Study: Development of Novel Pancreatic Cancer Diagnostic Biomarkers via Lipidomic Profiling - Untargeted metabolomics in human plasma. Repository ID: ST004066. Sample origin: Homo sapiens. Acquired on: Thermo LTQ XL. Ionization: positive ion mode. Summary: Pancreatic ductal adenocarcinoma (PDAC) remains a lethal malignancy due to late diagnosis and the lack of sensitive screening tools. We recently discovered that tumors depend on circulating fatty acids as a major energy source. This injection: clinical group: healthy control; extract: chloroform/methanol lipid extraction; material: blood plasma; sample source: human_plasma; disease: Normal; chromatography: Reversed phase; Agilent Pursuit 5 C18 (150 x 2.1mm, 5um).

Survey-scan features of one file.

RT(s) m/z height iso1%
177 205.082 1.7e6 -
178 145.016 7.0e5 -
179 205.074 8.2e5 -
183 200.200 6.0e5 -
184 121.121 3.5e7 8
184 393.309 3.0e7 25
184 415.291 2.1e6 -
191 288.288 2.3e6 -
191 410.325 8.2e5 -
192 291.286 6.0e5 -
193 290.283 3.4e6 -
196 199.168 2.0e7 13
196 287.220 1.7e7 17
196 304.247 1.2e7 16
196 309.202 1.1e7 16
196 111.116 4.4e6 -
200 157.083 5.0e5 -
202 205.073 5.8e5 -
202 185.116 4.0e5 -
202 329.257 9.0e5 -
202 260.192 6.2e5 -
202 83.046 5.0e5 -
204 281.171 9.7e5 -
208 103.111 1.5e7 -
208 490.288 4.9e5 -
208 62.067 4.4e5 -
209 468.306 1.7e6 21
209 285.241 4.6e5 -
211 214.215 3.0e5 -
212 304.246 4.0e5 -
212 309.202 4.6e5 -
214 316.319 6.5e5 -
216 494.321 2.4e6 23
216 516.304 5.9e5 -
220 121.121 2.9e7 -
220 228.231 1.3e6 -
220 195.035 4.5e5 -
223 568.337 8.7e5 -
223 275.256 3.7e5 -
224 544.337 1.3e6 32
224 482.322 4.6e5 -
226 336.324 3.2e5 -
227 121.121 2.8e7 -
227 200.200 1.2e6 -
227 520.337 9.3e6 28
227 542.319 9.1e5 -
229 478.291 5.5e5 -
230 83.046 2.7e5 -
231 185.116 2.7e5 -
233 281.171 4.8e5 -
234 315.251 4.5e5 -
234 316.319 9.5e5 -
234 242.283 3.0e5 -
236 518.319 1.4e6 -
236 546.353 4.9e5 -
238 121.121 2.4e7 -
238 519.322 3.7e5 -
239 496.337 2.3e7 26
241 454.290 3.1e5 -
244 199.168 2.8e5 -
244 522.352 8.5e6 28
245 544.335 9.7e5 -
247 372.309 5.1e5 -
249 214.252 6.4e5 -
249 281.171 6.2e5 -
249 480.342 1.7e6 -
249 365.300 8.9e5 -
250 278.244 1.2e6 -
251 256.262 8.2e6 17
253 325.308 2.1e6 -
253 510.353 1.2e6 -
253 343.319 1.2e6 -
254 331.282 6.1e5 -
255 482.358 1.3e6 -
255 353.264 1.8e6 -
256 304.259 1.3e6 -
256 282.277 7.5e6 18
256 269.225 1.2e6 -
257 228.231 1.6e7 15
258 346.272 1.4e6 -
260 230.246 1.6e6 -
260 348.309 8.9e5 -
260 331.282 8.9e5 -
260 508.373 7.3e5 -
260 104.114 7.2e5 -
261 281.171 4.9e5 -
261 283.273 2.8e6 -
263 546.349 5.4e6 29
264 524.368 1.0e7 27
264 199.168 3.3e5 -
269 318.314 7.1e5 -
271 242.246 3.4e6 18
271 316.319 1.3e6 -
271 228.195 5.1e5 -
271 195.035 4.1e5 -
271 260.192 3.9e5 -
272 270.278 8.0e6 18
272 292.259 5.5e5 -
274 334.309 8.3e5 -
277 306.275 1.0e7 19
